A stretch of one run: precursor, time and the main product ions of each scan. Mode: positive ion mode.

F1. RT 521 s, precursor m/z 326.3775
m/e = 95.0874; 117.1130; 222.0732; 269.1448; 270.0945; 308.2945; 322.7553; 324.1404; 326.3743
intensity = 106; 65; 52; 56; 52; 58; 50; 61; 999

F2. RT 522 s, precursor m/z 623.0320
m/e = 393.9696; 413.9767; 415.9746; 455.9875; 475.9932; 477.9900; 540.0052; 541.0073; 558.0179; 623.0325
intensity = 213; 164; 139; 190; 210; 358; 999; 123; 298; 975

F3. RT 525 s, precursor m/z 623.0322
m/e = 393.9689; 413.9756; 415.9724; 455.9871; 475.9931; 477.9880; 540.0053; 541.0088; 558.0151; 623.0317
intensity = 223; 127; 146; 198; 219; 347; 937; 111; 334; 999

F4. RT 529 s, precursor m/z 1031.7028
m/e = 333.2000; 335.2215; 629.3724; 769.4939; 857.5614; 943.6161; 944.6177; 945.6206; 1029.6810; 1031.6982
intensity = 160; 206; 191; 232; 178; 999; 469; 157; 195; 832

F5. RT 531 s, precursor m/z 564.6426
m/e = 282.2757; 284.3319; 291.1972; 309.3280; 310.3075; 313.3624; 363.1707; 364.1780; 562.6342; 564.6424
intensity = 13; 20; 25; 15; 33; 14; 24; 12; 37; 999

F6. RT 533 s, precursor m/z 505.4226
m/e = 99.0447; 135.1090; 138.1292; 214.1302; 283.2938; 284.3314; 397.8029; 435.1900; 503.2989; 505.4233
intensity = 108; 136; 91; 117; 136; 105; 92; 98; 104; 999

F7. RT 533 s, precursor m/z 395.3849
m/e = 135.1176; 139.1164; 147.1165; 159.1231; 279.2100; 281.2242; 284.3308; 285.3376; 380.4311; 393.2018
intensity = 654; 460; 519; 485; 490; 734; 794; 470; 999; 539

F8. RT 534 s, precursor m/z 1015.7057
m/e = 335.2178; 337.1654; 715.4720; 767.5024; 769.5246; 925.5953; 927.6175; 928.6122; 1013.6884; 1015.7088
intensity = 268; 237; 194; 207; 217; 289; 552; 463; 323; 999

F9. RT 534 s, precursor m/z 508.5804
m/e = 256.2994; 282.3139; 338.3789; 341.4023; 356.3861; 357.3863; 505.4545; 506.4536; 506.5616; 508.5801
intensity = 19; 22; 33; 18; 130; 25; 94; 94; 27; 999

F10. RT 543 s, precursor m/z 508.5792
m/e = 109.1089; 135.1193; 140.1122; 142.0793; 209.0640; 284.3311; 290.2171; 338.3748; 356.3872; 508.5788
intensity = 15; 24; 15; 15; 24; 35; 14; 31; 164; 999

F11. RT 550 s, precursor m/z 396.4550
m/e = 121.1007; 133.1076; 147.1157; 191.1785; 270.3180; 284.3264; 340.3568; 354.3742; 355.3748; 396.4540
intensity = 30; 33; 26; 25; 32; 64; 135; 26; 29; 999

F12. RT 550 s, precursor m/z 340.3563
m/e = 338.3401; 340.3564
intensity = 8; 999

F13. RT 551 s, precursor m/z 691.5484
m/e = 109.0681; 112.1217; 125.0961; 137.0965; 233.1567; 340.3611; 352.1375; 438.2404; 688.4277; 691.5511
intensity = 105; 55; 62; 62; 58; 59; 67; 85; 56; 999

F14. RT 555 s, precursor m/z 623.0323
m/e = 331.9519; 393.9702; 413.9754; 415.9709; 455.9870; 475.9940; 477.9870; 540.0053; 558.0165; 623.0316
intensity = 125; 269; 181; 179; 234; 284; 470; 995; 409; 999

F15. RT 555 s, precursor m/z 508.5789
m/e = 233.1887; 282.3154; 284.2966; 300.3165; 338.3828; 340.3876; 341.3992; 356.3866; 357.3887; 508.5795
intensity = 15; 18; 15; 25; 29; 15; 18; 224; 40; 999

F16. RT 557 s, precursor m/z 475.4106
m/e = 95.0875; 135.0789; 171.0224; 207.1006; 235.1331; 413.2987; 433.3285; 473.3432; 473.4070; 475.4118
intensity = 55; 53; 62; 46; 48; 60; 44; 64; 98; 999

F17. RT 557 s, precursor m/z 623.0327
m/e = 393.9696; 413.9770; 415.9715; 455.9852; 475.9927; 477.9885; 540.0069; 541.0103; 558.0146; 623.0322
intensity = 235; 144; 139; 181; 220; 355; 944; 121; 321; 999

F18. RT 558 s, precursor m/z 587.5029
m/e = 109.1040; 115.0526; 117.0724; 127.0591; 137.0967; 240.1773; 301.2126; 360.3143; 455.9973; 558.0159
intensity = 127; 116; 999; 63; 62; 59; 80; 58; 123; 188

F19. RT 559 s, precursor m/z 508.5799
m/e = 196.2098; 208.2049; 256.2987; 264.2657; 284.3284; 338.3696; 339.3814; 356.3864; 357.3975; 508.5800
intensity = 31; 105; 49; 24; 35; 20; 22; 225; 24; 999

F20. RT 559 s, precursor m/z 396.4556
m/e = 159.1185; 200.2379; 228.2675; 284.3318; 352.3521; 354.3723; 355.3745; 356.3695; 380.3805; 396.4540
intensity = 31; 22; 27; 44; 23; 999; 247; 23; 33; 764

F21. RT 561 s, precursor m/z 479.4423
m/e = 133.1033; 143.1469; 182.1549; 210.1459; 310.3405; 328.3509; 356.3856; 477.2503; 477.3076; 479.4415
intensity = 21; 25; 21; 24; 33; 68; 28; 23; 23; 999

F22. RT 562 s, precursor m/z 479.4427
m/e = 119.0883; 123.1173; 254.2832; 265.0260; 284.3307; 312.3643; 328.3354; 340.3703; 436.2748; 479.4405
intensity = 67; 106; 41; 53; 51; 47; 44; 53; 65; 999

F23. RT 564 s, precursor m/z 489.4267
m/e = 109.1035; 115.0803; 189.1278; 217.1191; 230.1391; 317.1367; 392.3708; 486.3341; 487.4122; 489.4255
intensity = 24; 26; 33; 20; 24; 21; 20; 23; 763; 999

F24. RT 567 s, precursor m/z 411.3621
m/e = 100.1172; 121.0686; 147.0811; 352.3914; 353.3959; 368.3887; 369.3943; 380.3843; 394.4401; 395.4408
intensity = 78; 262; 68; 391; 158; 189; 118; 138; 999; 232

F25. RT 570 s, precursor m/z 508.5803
m/e = 107.0882; 121.0278; 142.1524; 163.1028; 284.3358; 338.3813; 356.3860; 357.3875; 492.5162; 508.5801
intensity = 20; 22; 24; 21; 51; 93; 531; 78; 21; 999

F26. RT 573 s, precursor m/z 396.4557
m/e = 117.0729; 131.0894; 141.0743; 144.1782; 173.1343; 228.2654; 284.3261; 380.3833; 380.4203; 396.4536
intensity = 46; 41; 29; 29; 43; 33; 34; 30; 33; 999

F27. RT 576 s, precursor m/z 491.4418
m/e = 109.1037; 284.2970; 318.7996; 336.7968; 354.8185; 426.8063; 432.4431; 488.3693; 489.4277; 491.4392
intensity = 13; 12; 15; 17; 17; 18; 12; 14; 256; 999

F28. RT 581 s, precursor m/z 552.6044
m/e = 296.3317; 297.3366; 300.3279; 338.3788; 356.3889; 357.3876; 534.5951; 535.6075; 550.6259; 552.6055
intensity = 569; 93; 104; 121; 368; 143; 127; 106; 999; 998

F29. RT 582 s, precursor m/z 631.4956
m/e = 362.1866; 418.2497; 419.2514; 474.3115; 475.3175; 530.3755; 531.3793; 532.3884; 586.4399; 587.4453
intensity = 54; 264; 55; 999; 322; 557; 233; 65; 292; 139

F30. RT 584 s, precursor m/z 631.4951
m/e = 362.1867; 418.2471; 419.2555; 474.3131; 475.3131; 476.3295; 530.3749; 531.3765; 586.4391; 587.4377
intensity = 101; 146; 65; 999; 332; 57; 807; 255; 373; 108

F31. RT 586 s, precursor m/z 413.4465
m/e = 114.0955; 145.1013; 213.1598; 338.3869; 353.3992; 368.3869; 369.3946; 394.4398; 395.4478; 411.3445
intensity = 57; 61; 58; 50; 71; 210; 182; 999; 336; 76

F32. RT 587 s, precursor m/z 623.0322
m/e = 331.9507; 393.9702; 413.9789; 415.9717; 455.9893; 475.9927; 477.9905; 540.0054; 558.0134; 623.0331
intensity = 148; 286; 183; 148; 209; 258; 409; 999; 380; 951

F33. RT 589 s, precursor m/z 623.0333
m/e = 331.9561; 393.9709; 413.9768; 415.9699; 455.9836; 475.9926; 477.9872; 540.0062; 558.0156; 623.0306
intensity = 111; 210; 217; 112; 139; 204; 365; 999; 283; 864

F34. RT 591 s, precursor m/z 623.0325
m/e = 331.9526; 351.9601; 393.9716; 413.9775; 455.9884; 475.9950; 477.9862; 540.0054; 558.0162; 623.0308
intensity = 175; 138; 222; 140; 266; 304; 334; 956; 396; 999

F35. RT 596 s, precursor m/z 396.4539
m/e = 144.1779; 145.0994; 157.1044; 159.1122; 205.0247; 282.3117; 284.3316; 285.0861; 310.3431; 396.4548
intensity = 56; 61; 31; 38; 33; 34; 120; 35; 180; 999

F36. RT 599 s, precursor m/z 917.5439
m/e = 506.2214; 533.2101; 534.2236; 535.2343; 562.2596; 590.2352; 620.2571; 621.2760; 900.5283; 917.5444
intensity = 340; 300; 999; 357; 292; 324; 872; 345; 349; 888

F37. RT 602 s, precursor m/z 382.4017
m/e = 97.1038; 123.0863; 156.1775; 336.3611; 340.3860; 382.4044
intensity = 50; 60; 54; 59; 127; 999

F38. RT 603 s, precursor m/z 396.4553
m/e = 105.0659; 128.1406; 142.1645; 173.1353; 282.3165; 284.3318; 312.3761; 394.2185; 394.3991; 396.4538
intensity = 34; 30; 27; 31; 32; 41; 30; 41; 104; 999

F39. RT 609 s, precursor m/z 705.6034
m/e = 119.0858; 123.0437; 449.3019; 495.2640; 551.3302; 607.3866; 663.4140; 663.4622; 664.4498; 705.6023
intensity = 82; 71; 100; 263; 370; 380; 95; 92; 76; 999

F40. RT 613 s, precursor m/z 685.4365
m/e = 135.1124; 259.1815; 324.1604; 412.3620; 487.2342; 497.2811; 517.4722; 609.3987; 683.4500; 685.4320
intensity = 11; 14; 9; 9; 9; 10; 13; 10; 14; 999

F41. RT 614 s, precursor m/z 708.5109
m/e = 439.2021; 495.2642; 496.2675; 551.3270; 552.3317; 607.3897; 608.3940; 609.3979; 663.4534; 664.4551
intensity = 180; 979; 310; 999; 385; 851; 359; 79; 528; 221

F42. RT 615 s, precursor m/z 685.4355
m/e = 496.2662; 685.4346
intensity = 6; 999

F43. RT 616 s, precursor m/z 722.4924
m/e = 439.2025; 495.2654; 496.2680; 551.3278; 552.3310; 607.3891; 608.3947; 663.4519; 664.4544; 685.4353
intensity = 70; 390; 105; 389; 137; 284; 117; 141; 67; 999

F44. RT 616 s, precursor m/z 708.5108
m/e = 439.2036; 495.2649; 496.2679; 551.3276; 552.3305; 607.3896; 608.3931; 609.3988; 663.4520; 664.4567
intensity = 169; 999; 298; 984; 355; 757; 299; 72; 436; 193

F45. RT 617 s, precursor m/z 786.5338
m/e = 123.0936; 124.0885; 125.0847; 495.2632; 496.2714; 551.3303; 552.3320; 607.3907; 608.3951; 663.4521
intensity = 47; 999; 189; 135; 67; 168; 64; 188; 66; 88

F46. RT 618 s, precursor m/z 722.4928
m/e = 439.2038; 495.2653; 496.2674; 551.3307; 552.3320; 607.3895; 608.3953; 663.4565; 685.4365; 686.4407
intensity = 36; 215; 74; 182; 63; 118; 64; 78; 999; 64

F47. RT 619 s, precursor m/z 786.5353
m/e = 123.0923; 124.0889; 125.0840; 184.0738; 495.2772; 551.3328; 553.3345; 607.3767; 608.3917; 663.4500
intensity = 48; 999; 246; 174; 35; 74; 38; 60; 56; 37

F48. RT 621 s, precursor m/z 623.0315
m/e = 351.9626; 393.9698; 415.9647; 455.9892; 475.9919; 477.9908; 540.0081; 558.0209; 620.7036; 623.0283
intensity = 152; 335; 191; 210; 292; 421; 918; 348; 182; 999

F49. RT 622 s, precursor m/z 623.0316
m/e = 289.9428; 331.9549; 393.9697; 413.9758; 455.9814; 475.9890; 477.9870; 540.0040; 558.0139; 623.0297
intensity = 150; 192; 317; 185; 220; 399; 568; 999; 518; 937

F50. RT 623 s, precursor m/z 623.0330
m/e = 393.9694; 413.9741; 415.9812; 455.9906; 475.9951; 477.9882; 540.0059; 558.0186; 620.7083; 623.0364
intensity = 190; 151; 142; 164; 307; 537; 999; 284; 189; 883

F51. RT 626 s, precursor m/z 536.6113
m/e = 254.2448; 281.2966; 282.2784; 283.2814; 284.3297; 285.3326; 299.3043; 300.3195; 534.5948; 536.6114
intensity = 6; 53; 363; 58; 44; 13; 45; 15; 8; 999

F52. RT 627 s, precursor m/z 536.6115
m/e = 281.2946; 282.2787; 283.2825; 284.2866; 284.3304; 285.3314; 299.3020; 300.3191; 534.6000; 536.6113
intensity = 25; 190; 34; 6; 44; 6; 23; 9; 12; 999

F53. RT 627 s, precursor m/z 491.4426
m/e = 242.2865; 254.9847; 326.8101; 336.7916; 362.3027; 488.2859; 489.2834; 491.4407
intensity = 56; 56; 70; 65; 52; 65; 65; 999

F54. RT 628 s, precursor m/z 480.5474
m/e = 151.0737; 158.9697; 250.9907; 256.3141; 282.3170; 354.3968; 376.2163; 384.4345; 478.5275; 480.5438
intensity = 51; 43; 47; 62; 143; 45; 56; 43; 60; 999

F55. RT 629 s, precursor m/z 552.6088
m/e = 267.2577; 272.2899; 296.3317; 298.3446; 300.3220; 356.3899; 357.3830; 534.6023; 550.6257; 552.6060
intensity = 104; 161; 571; 144; 127; 380; 100; 109; 972; 999

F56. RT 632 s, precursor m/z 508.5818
m/e = 254.2818; 256.3055; 284.3270; 300.3241; 338.3728; 339.3902; 356.3866; 357.3885; 506.5704; 508.5789
intensity = 33; 40; 39; 39; 62; 28; 468; 82; 36; 999

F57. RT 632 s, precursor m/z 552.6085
m/e = 272.2943; 296.3327; 297.3297; 300.3260; 338.3770; 356.3875; 357.3924; 534.5946; 550.6273; 552.6047
intensity = 152; 533; 77; 165; 99; 364; 125; 98; 839; 999

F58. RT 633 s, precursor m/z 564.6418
m/e = 109.1030; 135.1178; 281.2937; 284.3318; 310.3033; 312.3608; 352.3582; 561.4238; 561.5101; 564.6420
intensity = 6; 7; 9; 7; 7; 20; 8; 7; 9; 999

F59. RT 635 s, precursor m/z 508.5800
m/e = 256.3038; 272.2910; 314.3413; 338.3748; 339.3871; 340.3929; 356.3878; 357.3940; 505.3315; 508.5787
intensity = 44; 33; 32; 55; 42; 50; 434; 31; 30; 999

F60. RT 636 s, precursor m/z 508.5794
m/e = 192.0649; 272.2931; 273.2979; 284.3290; 300.3254; 338.3800; 340.3966; 356.3888; 357.3904; 508.5800
intensity = 20; 33; 29; 33; 28; 95; 43; 298; 33; 999

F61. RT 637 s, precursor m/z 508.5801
m/e = 256.3021; 272.3048; 298.3100; 338.3778; 339.3838; 340.3888; 340.4060; 356.3868; 357.3932; 508.5782
intensity = 34; 52; 27; 159; 48; 38; 43; 385; 34; 999

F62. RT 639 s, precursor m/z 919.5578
m/e = 503.2309; 531.2383; 532.2480; 591.1633; 591.2610; 592.2586; 659.2798; 677.2949; 678.2995; 919.5483
intensity = 86; 102; 96; 67; 999; 420; 108; 419; 160; 211

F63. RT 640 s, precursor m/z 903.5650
m/e = 460.2199; 492.2478; 519.2371; 520.2427; 521.2465; 575.2717; 606.2819; 607.2901; 886.5573; 903.5648
intensity = 247; 326; 364; 999; 259; 253; 977; 449; 308; 880

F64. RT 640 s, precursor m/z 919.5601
m/e = 531.2374; 560.2443; 591.2557; 592.2632; 593.2530; 659.2816; 660.2895; 677.2975; 678.2892; 679.2958
intensity = 102; 105; 999; 406; 105; 152; 109; 346; 114; 94

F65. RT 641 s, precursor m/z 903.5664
m/e = 460.2249; 492.2494; 519.2363; 520.2455; 521.2492; 548.2745; 606.2828; 607.2827; 886.5630; 903.5663
intensity = 206; 276; 212; 999; 281; 138; 740; 322; 153; 701

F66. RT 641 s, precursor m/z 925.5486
m/e = 527.2005; 539.2371; 542.2272; 543.2252; 597.2435; 627.2551; 628.2635; 629.2654; 907.5436; 925.5455
intensity = 246; 236; 459; 245; 235; 663; 703; 483; 456; 999

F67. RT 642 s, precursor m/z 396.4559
m/e = 175.1125; 183.0925; 209.0791; 219.0329; 219.0974; 282.3158; 284.3275; 328.3550; 347.2469; 396.4544
intensity = 44; 51; 52; 93; 79; 41; 51; 44; 48; 999

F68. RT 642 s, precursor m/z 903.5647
m/e = 460.2249; 492.2516; 519.2376; 520.2452; 521.2475; 606.2826; 607.2896; 635.2815; 886.5646; 903.5645
intensity = 226; 233; 367; 999; 279; 833; 282; 188; 188; 797

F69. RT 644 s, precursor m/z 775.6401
m/e = 113.1112; 133.1034; 133.9736; 184.0724; 223.1927; 283.1566; 522.4013; 773.4742; 773.5948; 775.6434
intensity = 27; 29; 22; 23; 25; 26; 24; 23; 53; 999

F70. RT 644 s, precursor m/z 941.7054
m/e = 335.2215; 541.3922; 684.4996; 701.4966; 765.5226; 766.5393; 835.6053; 836.6072; 853.6156; 854.6340
intensity = 358; 209; 191; 207; 354; 260; 300; 351; 999; 403

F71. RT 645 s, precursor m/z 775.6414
m/e = 133.1032; 145.1077; 184.0714; 223.0586; 355.0603; 381.2498; 381.3408; 452.2434; 773.5894; 775.6434
intensity = 19; 19; 19; 48; 20; 24; 19; 21; 27; 999

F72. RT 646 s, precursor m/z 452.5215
m/e = 142.1618; 187.0343; 206.9551; 237.1555; 282.3121; 284.3254; 291.8025; 300.3243; 450.2870; 452.5170
intensity = 63; 99; 82; 62; 62; 79; 72; 211; 59; 999

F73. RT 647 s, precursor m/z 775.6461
m/e = 145.0959; 157.1022; 184.0751; 279.1925; 299.0617; 321.2419; 328.3488; 467.9788; 773.5795; 775.6429
intensity = 36; 37; 205; 43; 78; 36; 41; 44; 87; 999

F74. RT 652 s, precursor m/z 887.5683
m/e = 181.0891; 251.0553; 283.0175; 367.2972; 454.4034; 533.3904; 576.2711; 593.2629; 811.5253; 887.5736
intensity = 51; 57; 52; 57; 50; 53; 72; 51; 52; 999

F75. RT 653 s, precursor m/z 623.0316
m/e = 289.9448; 331.9565; 352.9276; 413.9756; 475.9924; 477.9899; 540.0070; 558.0100; 620.7047; 623.0273
intensity = 202; 174; 197; 170; 170; 546; 869; 251; 242; 999

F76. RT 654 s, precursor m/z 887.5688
m/e = 143.1139; 317.2043; 378.2616; 461.3618; 515.2241; 797.6213; 827.5406; 828.5303; 885.7117; 887.5684
intensity = 57; 83; 59; 61; 62; 73; 54; 71; 81; 999

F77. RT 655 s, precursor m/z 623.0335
m/e = 351.9590; 393.9708; 413.9724; 415.9708; 455.9882; 475.9967; 477.9871; 540.0027; 558.0140; 623.0361
intensity = 226; 344; 263; 221; 227; 546; 373; 893; 245; 999

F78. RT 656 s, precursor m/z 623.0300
m/e = 289.9425; 351.9605; 393.9773; 455.9861; 475.9997; 477.9977; 540.0052; 558.0190; 620.7029; 623.0273
intensity = 118; 185; 238; 372; 283; 257; 999; 333; 317; 845

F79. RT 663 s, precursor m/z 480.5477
m/e = 109.0672; 168.0135; 201.0540; 224.0605; 258.0921; 282.3118; 328.3530; 356.3829; 477.2752; 480.5489
intensity = 39; 32; 32; 40; 32; 59; 50; 94; 36; 999

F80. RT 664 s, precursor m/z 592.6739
m/e = 272.2959; 284.3295; 285.3316; 310.3114; 340.3928; 341.3978; 356.3829; 590.6174; 590.6581; 592.6735
intensity = 12; 18; 7; 12; 9; 9; 13; 9; 34; 999

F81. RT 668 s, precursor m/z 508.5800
m/e = 212.2507; 256.3010; 272.2927; 300.3269; 338.3750; 339.3781; 340.3934; 356.3871; 357.3986; 508.5799
intensity = 20; 40; 63; 37; 60; 26; 47; 164; 42; 999

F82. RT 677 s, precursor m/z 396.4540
m/e = 124.0850; 135.1199; 163.1471; 172.0469; 174.9833; 200.2351; 204.0489; 379.3127; 394.2157; 396.4548
intensity = 72; 72; 58; 79; 62; 58; 65; 122; 58; 999

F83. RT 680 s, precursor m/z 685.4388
m/e = 161.0933; 175.1203; 608.3918; 639.9949; 685.4366
intensity = 52; 55; 50; 60; 999

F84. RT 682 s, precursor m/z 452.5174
m/e = 100.1178; 187.0217; 200.2365; 204.0757; 216.2468; 253.0997; 254.8875; 300.3228; 450.4096; 452.5144
intensity = 57; 40; 109; 43; 42; 35; 49; 168; 54; 999

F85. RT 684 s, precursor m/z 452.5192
m/e = 114.0905; 187.0419; 200.0297; 200.2380; 214.2151; 268.2915; 282.3098; 285.3284; 300.3297; 452.5129
intensity = 54; 86; 59; 86; 52; 54; 73; 63; 72; 999

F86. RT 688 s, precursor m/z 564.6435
m/e = 281.2947; 282.2782; 283.2811; 284.3338; 299.3059; 309.3247; 310.3098; 311.3133; 327.3351; 564.6425
intensity = 93; 664; 95; 21; 91; 69; 522; 99; 64; 999

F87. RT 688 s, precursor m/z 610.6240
m/e = 281.2916; 282.2793; 283.2858; 299.3058; 309.3264; 310.3131; 311.3104; 327.3389; 607.6432; 608.6645
intensity = 253; 999; 193; 339; 138; 689; 204; 276; 143; 390

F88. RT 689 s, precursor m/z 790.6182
m/e = 146.0271; 184.0718; 209.1126; 420.2711; 421.2713; 722.6284; 723.6306; 724.6313; 725.6321; 787.1380
intensity = 42; 144; 50; 271; 128; 999; 441; 114; 37; 38

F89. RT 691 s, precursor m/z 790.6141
m/e = 105.0739; 184.0701; 257.1501; 420.2683; 421.2368; 421.2619; 722.6237; 723.6318; 724.6390; 725.6296
intensity = 25; 57; 23; 318; 44; 52; 999; 450; 114; 32

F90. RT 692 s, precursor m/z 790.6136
m/e = 167.0559; 184.0717; 239.0860; 301.2721; 420.2697; 421.2656; 711.3174; 722.6231; 723.6307; 724.6312
intensity = 21; 65; 34; 21; 277; 27; 20; 999; 313; 73

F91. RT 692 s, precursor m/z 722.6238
m/e = 195.0635; 340.2798; 426.9787; 465.3105; 495.2567; 551.3294; 685.4332; 722.6229
intensity = 50; 60; 58; 59; 67; 69; 155; 999

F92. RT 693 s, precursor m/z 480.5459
m/e = 226.2481; 228.2319; 257.3034; 282.3098; 284.3334; 312.3596; 328.3581; 356.3849; 357.3962; 480.5464
intensity = 76; 54; 51; 37; 60; 54; 83; 251; 73; 999

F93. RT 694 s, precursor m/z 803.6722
m/e = 184.9876; 273.1587; 306.0770; 335.8456; 343.1922; 377.1697; 668.4929; 722.6113; 734.6707; 803.6706
intensity = 27; 31; 27; 29; 27; 28; 27; 38; 35; 999

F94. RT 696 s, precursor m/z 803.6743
m/e = 97.1013; 166.9846; 286.0578; 291.1529; 313.1743; 382.2033; 384.2111; 734.6785; 735.6697; 803.6727
intensity = 12; 11; 13; 11; 14; 13; 11; 21; 14; 999

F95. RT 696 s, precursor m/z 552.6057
m/e = 284.3273; 296.3330; 297.3329; 300.3265; 340.4037; 356.3865; 357.3872; 534.5926; 550.6205; 552.6061
intensity = 109; 467; 177; 91; 77; 354; 150; 99; 999; 886

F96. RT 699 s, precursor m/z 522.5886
m/e = 239.2406; 240.2043; 251.2231; 268.2956; 282.3181; 296.3316; 311.3573; 328.3560; 329.3497; 522.5935
intensity = 107; 73; 70; 119; 88; 114; 71; 332; 68; 999

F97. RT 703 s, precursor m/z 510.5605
m/e = 254.2732; 256.2927; 272.2955; 300.3215; 338.3785; 340.3951; 356.3448; 356.3864; 357.3899; 508.5799
intensity = 33; 42; 99; 64; 130; 78; 60; 510; 114; 999

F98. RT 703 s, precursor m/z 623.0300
m/e = 282.2795; 300.2894; 393.9741; 475.9892; 477.9950; 540.0028; 541.0040; 558.0192; 620.7115; 623.0349
intensity = 161; 268; 190; 249; 256; 999; 193; 343; 414; 867

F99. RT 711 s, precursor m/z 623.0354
m/e = 247.9306; 282.2826; 300.2904; 413.9818; 455.9900; 475.9973; 477.9929; 540.0089; 558.0190; 623.0330
intensity = 175; 198; 319; 271; 254; 376; 413; 999; 278; 863

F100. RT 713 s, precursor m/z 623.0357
m/e = 300.2878; 351.9608; 393.9720; 415.9658; 475.9927; 477.9948; 540.0054; 558.0200; 620.7021; 623.0333
intensity = 240; 276; 235; 245; 346; 404; 999; 274; 285; 716

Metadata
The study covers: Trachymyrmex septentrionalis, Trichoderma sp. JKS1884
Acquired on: maXis
Study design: Fungus gardens of the fungus-growing ant Trachymyrmex septentrionalis were treated with Trichoderma sp. JKS1884 or PBS control or left untreated (dry), with or without ants. Fungus garden and ant extracts were sampled at day 0, 2 and 4 to follow metabolite changes during colonization.
Time: day 0
Material: fungus garden
Treatment: Trichoderma sp. JKS1884
Extract: dichloromethane:methanol 2:1
Title: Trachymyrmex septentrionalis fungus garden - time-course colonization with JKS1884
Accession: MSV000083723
